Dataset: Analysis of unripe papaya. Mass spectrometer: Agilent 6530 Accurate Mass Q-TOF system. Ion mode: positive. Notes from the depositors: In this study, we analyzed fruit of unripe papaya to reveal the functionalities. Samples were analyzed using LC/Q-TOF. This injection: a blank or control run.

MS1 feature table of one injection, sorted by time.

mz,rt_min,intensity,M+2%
143.035,3.94,1.2e3,-
156.968,3.94,1.5e3,-
98.014,3.94,1.5e3,-
77.502,3.94,1.3e3,-
176.029,3.95,1.7e3,-
191.953,3.95,1.4e3,-
100.934,3.96,2.1e3,-
99.929,3.96,1.3e3,-
159.967,3.97,1.7e3,-
99.968,3.98,1.4e3,-
129.970,3.98,1.3e3,-
154.967,3.98,1.7e3,-
186.959,3.99,2.5e3,-
130.005,3.99,1.6e3,-
131.932,3.99,2.0e3,-
143.962,4.01,1.3e3,-
100.935,4.01,1.7e3,-
98.971,4.01,1.2e3,-
249.997,4.02,1.9e3,-
175.017,4.02,1.5e3,-
143.959,4.03,1.5e3,-
100.937,4.03,1.5e3,-
98.010,4.04,1.4e3,-
156.971,4.05,1.9e3,-
100.933,4.06,1.4e3,-
98.978,4.06,1.4e3,-
139.966,4.08,2.1e3,-
176.025,4.09,1.7e3,-
98.974,4.09,1.2e3,-
249.997,4.10,1.8e3,-
100.941,4.11,1.2e3,-
116.978,4.11,2.1e3,-
109.945,4.11,1.8e3,-
159.967,4.12,1.8e3,-
99.968,4.13,1.4e3,-
99.927,4.13,1.5e3,-
100.933,4.13,1.6e3,-
129.968,4.13,1.5e3,-
204.982,4.14,1.3e3,-
143.034,4.15,1.2e3,-
131.930,4.15,1.9e3,-
175.017,4.15,1.7e3,-
77.502,4.15,1.4e3,-
131.933,4.16,1.3e3,-
249.994,4.17,1.9e3,-
131.930,4.20,1.8e3,-
142.963,4.20,2.4e3,-
176.023,4.21,1.5e3,-
143.033,4.21,1.2e3,-
99.926,4.21,1.2e3,-
172.975,4.23,2.3e3,-
139.963,4.24,2.0e3,-
143.961,4.25,1.5e3,-
142.053,4.25,1.4e3,-
201.006,4.25,1.2e3,-
156.970,4.25,1.8e3,-
99.928,4.25,1.2e3,-
191.955,4.26,1.6e3,-
176.025,4.29,1.4e3,-
111.984,4.29,2.1e3,-
100.936,4.29,1.8e3,-
126.966,4.30,1.5e3,-
172.972,4.30,2.1e3,-
116.980,4.32,1.7e3,-
139.966,4.32,2.2e3,-
694.139,4.32,1.2e3,-
159.969,4.33,1.7e3,-
249.995,4.33,2.2e3,-
129.969,4.34,1.6e3,-
114.983,4.35,1.9e3,-
124.962,4.35,1.2e3,-
131.934,4.36,1.7e3,-
176.028,4.37,1.8e3,-
149.046,4.37,1.3e3,-
130.004,4.37,1.4e3,-
116.977,4.40,1.8e3,-
186.960,4.41,2.3e3,-
130.007,4.41,1.5e3,-
159.968,4.42,1.8e3,-
89.940,4.43,1.5e3,-
156.971,4.43,1.3e3,-
143.034,4.44,1.4e3,-
176.933,4.46,2.0e3,-
116.980,4.46,1.6e3,-
126.966,4.46,1.4e3,-
142.966,4.48,2.0e3,-
149.044,4.49,1.5e3,-
191.955,4.49,1.4e3,-
98.975,4.50,1.3e3,-
139.966,4.51,2.0e3,-
156.969,4.51,1.4e3,-
102.013,4.53,1.6e3,-
154.967,4.55,1.6e3,-
201.007,4.55,1.3e3,-
99.928,4.55,1.2e3,-
124.962,4.56,1.5e3,-
98.972,4.57,1.4e3,-
143.033,4.58,1.4e3,-
156.971,4.58,1.5e3,-
130.005,4.61,1.3e3,-
149.043,4.62,1.4e3,-
159.971,4.62,1.6e3,-
283.262,4.62,1.3e3,-
100.937,4.63,1.6e3,-
142.053,4.63,1.4e3,-
114.982,4.63,2.0e3,-
175.017,4.63,2.0e3,-
959.964,4.64,2.0e3,-
140.959,4.65,2.4e3,-
126.967,4.65,1.5e3,-
142.965,4.66,2.0e3,-
149.041,4.67,1.2e3,-
176.026,4.68,1.7e3,-
143.035,4.70,1.4e3,-
126.967,4.70,1.3e3,-
143.961,4.70,1.5e3,-
100.934,4.70,1.4e3,-
172.974,4.71,2.1e3,-
100.937,4.72,1.7e3,-
100.933,4.73,1.6e3,-
130.926,4.74,1.3e3,-
156.968,4.76,2.0e3,-
143.034,4.76,1.3e3,-
149.041,4.77,1.3e3,-
99.967,4.77,1.2e3,-
186.959,4.77,2.4e3,-
142.052,4.77,1.3e3,-
129.970,4.80,1.4e3,-
201.005,4.80,1.2e3,-
100.934,4.81,1.3e3,-
99.927,4.82,1.2e3,-
117.937,4.83,1.9e3,-
249.998,4.85,2.1e3,-
116.981,4.86,1.7e3,-
102.013,4.87,1.5e3,-
116.979,4.89,1.9e3,-
193.046,4.89,1.2e3,-
191.954,4.91,1.7e3,-
176.026,4.91,1.6e3,-
130.005,4.92,1.6e3,-
143.958,4.92,1.4e3,-
176.024,4.92,1.6e3,-
133.067,4.92,1.2e3,-
186.956,4.93,2.1e3,-
142.052,4.93,1.2e3,-
126.967,4.94,1.4e3,-
139.968,4.95,1.4e3,-
77.502,4.95,1.5e3,-
98.971,4.96,1.3e3,-
694.139,4.96,1.2e3,-
189.974,4.96,1.3e3,-
131.930,4.97,1.7e3,-
116.978,4.98,1.8e3,-
139.968,4.99,1.5e3,-
109.943,4.99,1.3e3,-
139.964,5.01,2.3e3,-
100.936,5.01,1.6e3,-
124.962,5.01,1.3e3,-
283.263,5.01,1.2e3,-
156.969,5.02,1.2e3,-
959.964,5.03,2.2e3,-
143.960,5.03,1.4e3,-
142.052,5.03,1.3e3,-
139.967,5.05,1.9e3,-
154.999,5.05,1.3e3,-
186.959,5.06,2.4e3,-
130.926,5.08,1.2e3,-
159.971,5.09,1.7e3,-
189.979,5.09,1.2e3,-
193.046,5.09,1.2e3,-
121.138,5.10,1.7e3,-
100.933,5.11,1.4e3,-
99.968,5.11,1.3e3,-
191.954,5.12,1.5e3,-
131.932,5.13,1.4e3,-
130.004,5.13,1.3e3,-
139.964,5.14,2.3e3,-
143.034,5.14,1.3e3,-
99.926,5.14,1.2e3,-
102.013,5.16,1.4e3,-
112.958,5.17,2.4e3,-
186.960,5.18,2.5e3,-
159.968,5.18,1.7e3,-
100.936,5.19,1.6e3,-
149.045,5.20,1.4e3,-
98.972,5.20,1.2e3,-
176.026,5.20,2.0e3,-
116.978,5.20,1.8e3,-
204.983,5.22,1.3e3,-
126.965,5.23,1.4e3,-
99.926,5.23,1.3e3,-
156.968,5.23,1.7e3,-
175.017,5.24,1.5e3,-
154.967,5.25,1.5e3,-
124.963,5.26,1.3e3,-
186.958,5.26,2.3e3,-
143.960,5.27,1.4e3,-
139.966,5.28,1.9e3,-
99.929,5.28,1.2e3,-
142.053,5.28,1.2e3,-
154.999,5.30,1.4e3,-
159.965,5.30,1.6e3,-
131.934,5.31,1.5e3,-
100.933,5.32,1.5e3,-
142.053,5.34,1.2e3,-
154.967,5.34,1.3e3,-
159.969,5.35,1.9e3,-
98.971,5.35,1.2e3,-
186.962,5.35,1.9e3,-
176.026,5.36,1.6e3,-
131.931,5.37,2.2e3,-
694.139,5.37,1.4e3,-
130.927,5.39,1.3e3,-
133.067,5.40,1.5e3,-
59.050,5.40,1.3e3,-
186.960,5.40,2.5e3,-
176.029,5.40,1.6e3,-
131.929,5.41,1.7e3,-
112.957,5.44,2.2e3,-
129.969,5.44,1.5e3,-
100.936,5.45,1.8e3,-
126.966,5.45,1.3e3,-
59.050,5.47,1.2e3,-
137.964,5.48,1.2e3,-
172.973,5.50,2.3e3,-
176.025,5.50,1.9e3,-
156.970,5.52,1.8e3,-
175.017,5.52,1.7e3,-
130.925,5.52,1.4e3,-
98.978,5.53,1.5e3,-
694.141,5.53,1.3e3,-
159.969,5.56,1.7e3,-
99.926,5.56,1.3e3,-
116.982,5.59,1.6e3,-
131.931,5.61,1.7e3,-
143.033,5.62,1.2e3,-
156.971,5.62,1.6e3,-
139.965,5.63,2.0e3,-
116.979,5.64,1.5e3,-
142.965,5.66,1.6e3,-
98.976,5.67,1.3e3,-
112.958,5.67,2.2e3,-
129.968,5.67,1.2e3,-
159.969,5.68,1.8e3,-
156.969,5.71,1.5e3,-
124.963,5.72,1.3e3,-
130.006,5.72,1.4e3,-
116.982,5.74,1.5e3,-
191.954,5.76,1.9e3,-
116.979,5.77,1.9e3,-
149.044,5.77,2.0e3,-
102.011,5.77,1.3e3,-
204.984,5.77,1.2e3,-
175.016,5.78,1.8e3,-
133.068,5.78,1.5e3,-
129.969,5.78,1.4e3,-
116.054,5.78,1.4e3,-
100.935,5.78,1.8e3,-
142.053,5.78,1.3e3,-
143.960,5.79,1.5e3,-
175.017,5.81,1.6e3,-
186.959,5.82,2.4e3,-
191.955,5.83,1.7e3,-
98.977,5.84,1.4e3,-
176.027,5.84,1.8e3,-
186.962,5.85,1.7e3,-
159.970,5.85,1.4e3,-
112.958,5.86,2.5e3,-
131.930,5.87,1.6e3,-
283.262,5.88,1.4e3,-
131.932,5.89,1.7e3,-
176.025,5.89,1.8e3,-
99.927,5.89,1.2e3,-
156.971,5.91,1.5e3,-
154.967,5.91,1.3e3,-
98.012,5.92,1.3e3,-
186.958,5.95,2.2e3,-
156.968,5.95,1.4e3,-
116.981,5.95,1.6e3,-
201.006,5.95,1.2e3,-
172.974,5.98,2.3e3,-
142.961,5.98,2.2e3,-
694.140,5.99,1.2e3,-
103.956,5.99,1.3e3,-
99.968,5.99,1.2e3,-
131.930,6.00,1.8e3,-
176.029,6.00,1.5e3,-
131.933,6.01,1.6e3,-
154.966,6.01,1.6e3,-
114.982,6.02,2.2e3,-
140.959,6.02,2.2e3,-
191.952,6.03,1.6e3,-
748.039,6.03,1.2e3,-
142.965,6.03,2.1e3,-
200.000,6.04,2.4e3,-
116.981,6.04,1.5e3,-
186.961,6.05,2.1e3,-
100.938,6.05,1.3e3,-
102.013,6.06,1.5e3,-
156.970,6.08,1.8e3,-
142.961,6.08,2.0e3,-
204.986,6.08,1.4e3,-
130.926,6.09,1.5e3,-
98.975,6.10,1.3e3,-
959.965,6.11,2.0e3,-
121.139,6.12,1.8e3,-
116.978,6.12,1.7e3,-
156.972,6.13,1.3e3,-
142.053,6.14,1.3e3,-
114.982,6.15,2.2e3,-
129.969,6.16,1.4e3,-
149.044,6.16,2.2e3,-
142.961,6.16,2.0e3,-
159.969,6.16,1.8e3,-
175.017,6.16,1.6e3,-
100.932,6.17,1.6e3,-
186.961,6.18,2.1e3,-
172.975,6.19,1.9e3,-
191.957,6.19,1.6e3,-
143.033,6.19,1.3e3,-
186.958,6.20,2.0e3,-
175.018,6.21,1.4e3,-
116.982,6.21,1.3e3,-
149.046,6.23,1.6e3,-
191.953,6.24,1.6e3,-
694.140,6.24,1.3e3,-
139.965,6.26,2.1e3,-
98.976,6.26,1.4e3,-
143.959,6.28,1.6e3,-
204.983,6.28,1.4e3,-
77.502,6.28,1.4e3,-
156.969,6.30,1.7e3,-
116.980,6.31,1.9e3,-
142.963,6.32,2.3e3,-
186.959,6.33,2.4e3,-
109.944,6.34,1.5e3,-
100.936,6.35,1.9e3,-
959.964,6.39,2.0e3,-
156.970,6.40,1.4e3,-
129.969,6.42,1.2e3,-
186.964,6.43,2.2e3,-
172.975,6.43,1.9e3,-
103.956,6.45,1.2e3,-
191.955,6.46,1.8e3,-
186.959,6.46,2.4e3,-
175.016,6.46,1.7e3,-
283.263,6.46,1.3e3,-
133.068,6.47,1.6e3,-
204.984,6.48,1.4e3,-
130.004,6.49,1.4e3,-
156.972,6.52,1.5e3,-
186.963,6.54,2.2e3,-
140.960,6.54,2.1e3,-
149.044,6.54,2.1e3,-
116.053,6.55,1.6e3,-
959.965,6.56,2.1e3,-
114.982,6.56,2.1e3,-
143.960,6.56,1.3e3,-
142.053,6.57,1.4e3,-
140.957,6.57,2.4e3,-
176.027,6.57,1.9e3,-
100.934,6.57,1.5e3,-
112.958,6.57,2.3e3,-
172.974,6.57,1.9e3,-
199.999,6.58,2.5e3,-
139.966,6.59,1.9e3,-
98.976,6.59,1.3e3,-
159.971,6.59,1.8e3,-
159.967,6.60,1.7e3,-
109.945,6.60,1.5e3,-
186.959,6.63,2.1e3,-
156.973,6.64,1.2e3,-
116.981,6.65,1.8e3,-
100.937,6.65,1.4e3,-
124.962,6.65,1.4e3,-
143.033,6.65,1.4e3,-
175.017,6.68,1.7e3,-
193.046,6.68,1.3e3,-
130.006,6.68,1.3e3,-
172.975,6.69,1.9e3,-
100.937,6.71,1.4e3,-
156.972,6.72,1.3e3,-
99.967,6.72,1.3e3,-
159.964,6.73,1.6e3,-
175.018,6.73,1.2e3,-
156.969,6.73,1.5e3,-
116.978,6.74,1.6e3,-
176.027,6.74,1.8e3,-
159.969,6.75,1.5e3,-
172.974,6.77,1.9e3,-
175.016,6.77,1.5e3,-
249.996,6.79,2.2e3,-
77.502,6.79,1.4e3,-
100.934,6.79,1.6e3,-
175.017,6.80,1.3e3,-
159.967,6.84,1.6e3,-
116.984,6.84,1.3e3,-
143.960,6.84,1.4e3,-
154.966,6.84,1.3e3,-
139.966,6.86,1.9e3,-
